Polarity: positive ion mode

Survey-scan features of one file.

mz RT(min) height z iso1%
268.100 0.93 1.1e2 - -
279.047 0.93 1.1e2 - -
441.102 0.93 8.5e1 - -
365.103 0.94 4.5e2 - -
1065.305 0.94 2.2e2 1 40
1407.420 0.94 1.4e2 - -
484.113 0.94 1.1e2 - -
707.206 0.94 1.0e2 - -
1750.533 0.94 9.2e1 - -
514.124 0.94 9.0e1 - -
381.058 0.95 3.6e3 - -
382.079 0.95 9.4e2 - -
383.079 0.95 7.4e2 1 18
723.190 0.95 6.6e2 1 26
460.198 0.95 3.0e2 - -
263.015 0.96 5.3e2 - -
797.136 0.96 9.7e1 - -
1201.227 0.96 8.8e1 - -
603.036 0.96 1.2e2 - -
118.085 0.98 2.7e2 - -
277.034 0.98 2.5e2 - -
623.056 0.98 2.0e2 1 20
859.121 0.98 1.4e2 - -
242.988 0.99 6.6e2 1 7
280.946 0.99 1.4e2 - -
517.003 1.01 1.9e2 - -
382.084 1.15 1.4e2 - -
543.130 1.22 1.8e2 - -
276.120 1.24 1.4e2 - -
348.067 1.33 3.9e2 1 12
484.113 1.33 3.1e2 - -
118.086 1.33 2.3e2 - -
277.030 1.33 1.7e2 - -
161.092 1.34 1.5e2 - -
185.006 1.35 3.6e2 1 11
150.059 1.42 1.6e2 - -
133.031 1.43 1.0e2 - -
185.009 1.49 1.1e2 - -
462.981 1.50 1.2e2 - -
449.973 1.50 9.3e1 - -
242.989 1.51 3.5e2 - -
169.012 1.51 2.9e2 1 12
113.025 1.51 1.5e2 - -
143.035 1.51 9.0e1 - -
125.024 1.51 8.5e1 1 8
129.019 1.52 1.6e2 - -
393.983 1.52 1.5e2 - -
139.003 1.53 1.6e2 - -
437.974 1.53 1.2e2 - -
337.089 1.56 1.9e2 2 28
322.083 1.82 5.0e2 - -
643.164 1.82 3.5e2 1 29
130.050 1.82 1.1e2 - -
330.058 1.84 2.1e2 - -
322.584 1.84 8.7e1 - -
332.134 1.84 2.4e2 1 21
113.034 1.85 2.6e2 - -
101.023 1.89 1.4e2 - -
182.077 1.89 6.8e2 - -
165.052 1.89 4.7e2 - -
613.155 1.89 4.1e2 1 27
307.078 1.89 3.9e2 2 29
136.074 1.89 2.9e2 - -
269.158 1.89 1.2e2 - -
147.045 1.89 1.1e2 - -
123.045 1.89 1.0e2 - -
183.085 1.89 1.0e2 - -
484.114 1.89 1.0e2 1 27
346.054 1.90 2.0e2 - -
308.089 1.90 8.5e1 - -
152.061 1.92 8.4e1 - -
348.070 1.96 5.0e2 1 14
132.099 1.96 4.6e2 - -
269.110 1.99 7.0e2 1 16
268.570 1.99 1.6e2 - -
588.109 1.99 9.1e1 - -
132.096 2.05 6.2e2 - -
133.106 2.05 8.6e1 - -
152.055 2.05 5.0e2 1 12
284.098 2.06 3.3e2 - -
334.160 2.13 2.1e2 - -
229.156 2.16 1.4e2 1 14
261.144 2.20 1.3e2 - -
160.077 2.27 1.2e2 1 16
351.105 2.27 9.1e1 - -
203.139 2.27 8.9e1 - -
489.246 2.28 8.8e1 1 31
189.123 2.33 8.1e1 - -
217.157 2.39 9.3e1 - -
321.095 2.43 1.0e2 - -
247.131 2.47 1.0e2 - -
167.091 2.55 2.0e2 - -
131.050 2.55 1.0e2 - -
121.085 2.56 1.7e2 - -
745.366 2.59 8.4e1 1 45
384.113 2.66 1.3e2 1 24
203.141 2.66 1.1e2 - -
369.995 2.66 9.3e1 - -
220.116 2.71 4.6e2 - -
441.151 2.71 1.5e2 1 28
219.134 2.74 2.9e2 - -
260.164 2.79 8.5e1 - -
203.139 2.86 2.2e2 - -
219.051 2.86 2.1e2 - -
535.143 2.86 2.0e2 - -
233.150 2.86 1.8e2 - -
363.163 2.90 8.1e1 - -
235.142 2.92 1.1e2 - -
319.137 2.93 1.1e2 - -
243.134 2.94 1.3e2 - -
298.100 3.04 1.1e2 - -
229.154 3.10 1.4e2 - -
231.171 3.10 1.2e2 - -
235.144 3.11 2.4e2 - -
757.163 3.13 1.2e2 1 38
886.215 3.15 8.3e1 1 36
189.074 3.20 2.2e2 - -
205.096 3.22 5.5e2 - -
594.199 3.22 1.5e2 - -
207.066 3.23 1.0e2 - -
830.119 3.23 9.1e1 - -
307.167 3.24 2.2e2 - -
353.087 3.24 1.6e2 - -
249.075 3.24 1.5e2 - -
406.134 3.24 1.4e2 1 21
483.041 3.24 9.8e1 1 43
727.212 3.28 9.8e1 1 33
727.198 3.29 1.0e2 - -
231.171 3.35 3.3e2 1 19
757.213 3.35 1.8e2 1 46
787.224 3.48 8.7e1 - -
347.133 3.56 9.3e1 - -
457.113 3.56 8.5e1 - -
438.189 3.58 2.6e2 - -
693.077 3.61 1.8e2 1 38
613.124 3.61 1.6e2 1 35
581.137 3.62 5.0e3 - -
582.150 3.62 1.6e3 1 25
580.135 3.62 1.3e2 - -
563.135 3.62 1.3e2 - -
580.142 3.63 1.0e2 - -
438.190 3.64 2.3e2 1 16
727.204 3.68 8.5e1 - -
743.194 3.72 8.6e1 - -
158.962 3.75 8.3e1 - -
408.179 3.78 2.0e2 - -
595.162 3.79 4.0e2 1 31
265.155 3.79 1.5e2 - -
582.149 3.81 4.4e3 1 22
1741.427 3.81 5.2e2 1 78
1161.287 3.81 4.7e2 1 57
564.141 3.81 1.0e2 - -
580.138 3.81 3.3e2 - -
579.131 3.81 2.8e2 - -
613.141 3.81 1.9e2 - -
1215.204 3.81 1.2e2 1 60
597.142 3.82 1.1e2 1 32
408.182 3.86 1.9e2 - -
581.135 3.87 5.4e3 - -
1145.296 3.89 1.4e2 1 62
566.153 3.90 2.2e3 1 24
547.139 3.90 2.3e2 - -
233.084 3.92 1.3e2 - -
723.085 3.92 1.0e2 1 41
612.161 3.94 4.0e3 1 23
449.106 3.94 4.2e2 - -
610.149 3.94 3.1e2 - -
1221.312 3.94 2.6e2 1 58
664.071 3.94 1.7e2 - -
1274.218 3.94 1.1e2 1 100
643.148 3.95 1.8e2 1 36
665.077 3.95 1.3e2 - -
727.204 3.99 3.3e2 1 39
595.162 4.01 4.7e2 1 32
209.152 4.03 8.3e1 - -
653.307 4.04 1.4e2 2 48
245.188 4.06 2.2e2 - -
1129.295 4.07 5.5e2 1 52
1976.010 4.07 2.2e2 2 126
1746.345 4.07 8.3e1 1 112
566.149 4.08 5.2e3 1 21
1693.439 4.08 8.2e2 1 87
547.140 4.08 7.7e2 1 28
565.832 4.08 4.7e2 - -
565.717 4.08 4.5e2 - -
1182.203 4.08 1.6e2 1 91
339.070 4.11 3.5e2 1 17
611.158 4.12 1.7e2 1 39
322.176 4.13 1.5e2 - -
450.110 4.14 5.1e2 1 26
448.096 4.14 1.1e2 - -
1129.300 4.17 1.0e2 - -
565.129 4.18 6.1e3 - -
566.152 4.18 2.5e3 1 24
547.140 4.18 3.5e2 1 28
318.181 4.18 2.6e2 1 18
568.169 4.18 1.2e2 - -
551.131 4.19 2.1e3 1 28
535.141 4.21 3.7e2 1 31
595.157 4.23 3.8e3 - -
463.112 4.25 2.8e3 - -
464.123 4.25 8.1e2 - -
445.111 4.25 3.0e2 1 20
462.112 4.25 1.4e2 - -
236.180 4.26 5.2e2 - -
596.162 4.30 5.5e3 1 22
1783.460 4.30 1.4e2 1 95
1189.310 4.30 1.1e2 1 48
597.390 4.30 8.2e1 - -
433.109 4.30 8.3e2 1 25
595.740 4.30 2.9e2 - -
595.857 4.30 2.1e2 - -
1242.227 4.30 1.7e2 1 99
552.310 4.30 1.6e2 - -
648.075 4.32 2.0e2 - -
649.080 4.32 1.6e2 - -
480.219 4.35 3.8e2 1 27
785.211 4.35 1.3e2 - -
815.218 4.36 4.8e2 1 35
535.140 4.36 4.1e2 - -
737.146 4.37 1.3e2 - -
239.127 4.38 1.3e2 - -
401.156 4.40 3.3e2 1 28
179.069 4.40 2.7e2 - -
385.164 4.40 1.9e2 1 34
197.082 4.40 1.9e2 - -
533.200 4.40 1.6e2 - -
586.246 4.40 1.4e2 - -
105.034 4.40 1.2e2 - -
327.161 4.40 1.1e2 - -
568.207 4.40 1.1e2 - -
757.189 4.41 1.1e3 1 37
787.200 4.42 1.1e3 1 43
626.174 4.43 5.3e3 1 21
463.122 4.43 4.2e2 - -
482.235 4.43 2.0e2 1 24
625.766 4.43 1.7e2 - -
1302.247 4.43 1.5e2 1 95
1874.495 4.43 9.2e1 - -
678.083 4.44 1.4e2 - -
679.093 4.44 1.2e2 - -
1159.305 4.45 1.1e2 1 59
536.139 4.46 2.8e3 1 19
609.176 4.46 5.0e2 1 31
517.131 4.46 2.0e2 1 29
1069.276 4.46 1.1e2 - -
480.223 4.47 2.7e2 1 24
581.147 4.50 3.2e2 1 30
579.165 4.50 2.3e2 1 32
736.735 4.50 1.1e2 - -
683.139 4.54 2.2e3 1 28
332.199 4.54 4.3e2 - -
653.130 4.54 2.3e2 1 31
715.128 4.54 1.7e2 - -
682.129 4.54 1.1e2 - -
565.147 4.55 2.3e3 1 29
279.171 4.56 1.5e2 - -
434.115 4.57 1.7e2 - -
609.179 4.58 4.2e2 - -
346.210 4.59 5.4e2 1 23
347.171 4.63 1.5e2 - -
581.143 4.63 1.3e2 - -
639.150 4.65 1.3e3 1 32
193.086 4.65 1.1e2 - -
1307.307 4.65 8.6e1 - -
670.162 4.66 2.1e3 1 27
1337.318 4.66 4.1e2 1 58
311.129 4.66 1.2e2 - -
369.118 4.66 1.1e2 - -
503.188 4.67 5.0e2 - -
701.153 4.67 1.8e2 1 37
668.150 4.67 1.3e2 - -
341.138 4.67 1.1e2 - -
346.214 4.67 9.0e1 - -
593.142 4.68 1.6e2 - -
448.128 4.71 1.2e3 - -
429.114 4.71 7.9e2 1 24
947.165 4.71 1.1e2 - -
915.221 4.71 1.0e2 - -
463.121 4.73 3.9e2 1 27
639.186 4.74 3.8e2 1 35
449.105 4.75 7.3e2 - -
549.157 4.77 1.4e2 - -
801.223 4.79 1.5e2 - -
158.963 4.79 8.5e1 - -
285.167 4.81 2.4e2 - -
677.205 4.81 1.5e2 - -
801.218 4.86 3.8e3 1 37
975.245 4.86 1.6e2 1 54
459.126 4.87 5.4e2 1 26
741.196 4.88 1.5e3 1 39
478.134 4.88 1.2e3 1 32
565.149 4.89 8.6e2 1 32
493.130 4.89 7.3e2 1 24
331.078 4.89 7.3e2 - -
771.204 4.90 6.2e3 1 35
655.182 4.92 7.2e2 1 32
509.128 4.92 1.3e2 - -
360.225 4.93 5.9e2 - -
347.075 4.93 2.4e2 - -
364.224 4.93 1.2e2 - -
158.963 4.93 9.5e1 - -
677.202 4.96 1.9e2 - -
515.149 4.96 9.8e2 1 29
567.165 4.97 1.3e2 1 21
579.162 4.98 8.2e1 - -
671.185 5.01 2.1e2 1 38
347.078 5.01 1.3e2 - -
595.159 5.01 1.2e3 1 31
285.170 5.01 1.4e2 - -
569.312 5.03 1.4e2 2 71
639.187 5.05 1.0e3 1 33
360.227 5.05 2.5e2 - -
655.183 5.07 2.2e2 - -
609.181 5.08 2.8e2 - -
347.075 5.10 2.0e2 - -
509.126 5.10 1.2e2 - -
577.149 5.11 1.4e3 1 31
625.171 5.12 9.5e2 1 29
755.160 5.13 1.2e3 1 32
741.198 5.14 2.6e2 1 45
569.180 5.14 1.8e2 - -
787.182 5.14 1.5e2 1 41
595.162 5.15 3.0e2 1 28
801.211 5.16 1.1e2 1 37
771.206 5.17 2.7e2 1 42
639.184 5.18 9.3e1 - -
477.280 5.21 1.6e2 - -
297.223 5.21 1.1e2 - -
859.184 5.27 1.8e2 - -
495.138 5.30 4.4e2 - -
985.252 5.31 2.0e3 1 45
494.125 5.31 1.9e3 - -
331.079 5.31 1.6e2 - -
1038.167 5.31 1.2e2 1 89
492.124 5.32 1.5e2 - -
463.118 5.34 8.3e2 1 25
214.179 5.34 3.5e2 - -
955.257 5.34 9.4e1 - -
845.211 5.34 1.4e2 - -
659.194 5.48 1.6e2 1 35
711.191 5.50 9.6e1 - -
741.198 5.50 2.8e2 1 44
831.223 5.51 8.8e2 1 40
744.207 5.51 1.4e2 - -
493.129 5.53 9.3e2 1 28
745.194 5.53 2.4e2 1 40
331.083 5.54 1.3e2 - -
1455.434 5.54 8.2e1 - -
719.213 5.55 3.7e3 1 33
689.203 5.55 1.3e3 1 36
515.149 5.55 1.1e3 1 28
754.249 5.55 4.0e2 1 37
759.205 5.55 1.6e2 1 43
514.145 5.55 9.2e1 - -
671.196 5.55 8.4e1 - -
801.218 5.57 4.1e2 1 41
715.189 5.57 1.7e2 1 29
659.192 5.65 3.7e2 1 31
719.211 5.65 2.6e2 - -
801.217 5.68 6.9e2 1 37
567.167 5.71 1.2e2 - -
689.202 5.72 1.9e3 1 33
579.129 5.74 1.2e3 1 30
581.145 5.75 1.1e2 - -
771.211 5.76 2.4e2 - -
411.036 5.80 1.4e2 - -
745.193 5.83 3.1e2 1 36
805.219 5.84 8.8e1 - -
775.199 5.91 8.5e2 1 39
139.038 5.92 9.2e1 - -
831.228 5.92 8.4e1 1 59
237.959 5.94 8.6e1 - -
745.193 6.00 4.6e2 1 37
805.213 6.00 1.8e2 1 39
211.132 6.01 2.8e2 - -
699.190 6.05 3.5e2 1 40
890.316 6.05 9.5e1 - -
631.158 6.06 1.1e2 - -
819.390 6.06 9.8e1 - -
481.312 6.06 9.3e1 - -
727.184 6.07 1.6e2 1 27
469.111 6.07 1.6e2 1 24
775.203 6.08 1.1e3 1 37
689.203 6.13 2.0e2 1 38
629.128 6.14 2.4e2 1 35
158.962 6.19 1.2e2 - -
689.203 6.30 2.5e2 1 35
301.253 6.33 2.5e2 1 29
257.227 6.33 1.4e2 - -
714.285 6.33 1.3e2 1 43
179.144 6.33 1.2e2 - -
643.358 6.33 1.1e2 - -
481.314 6.33 4.1e2 - -
283.241 6.33 1.1e2 - -
399.200 6.33 1.0e2 - -
463.304 6.33 8.3e1 - -
729.195 6.48 1.3e2 - -
549.301 6.63 1.6e2 1 40
331.073 7.09 1.2e3 - -
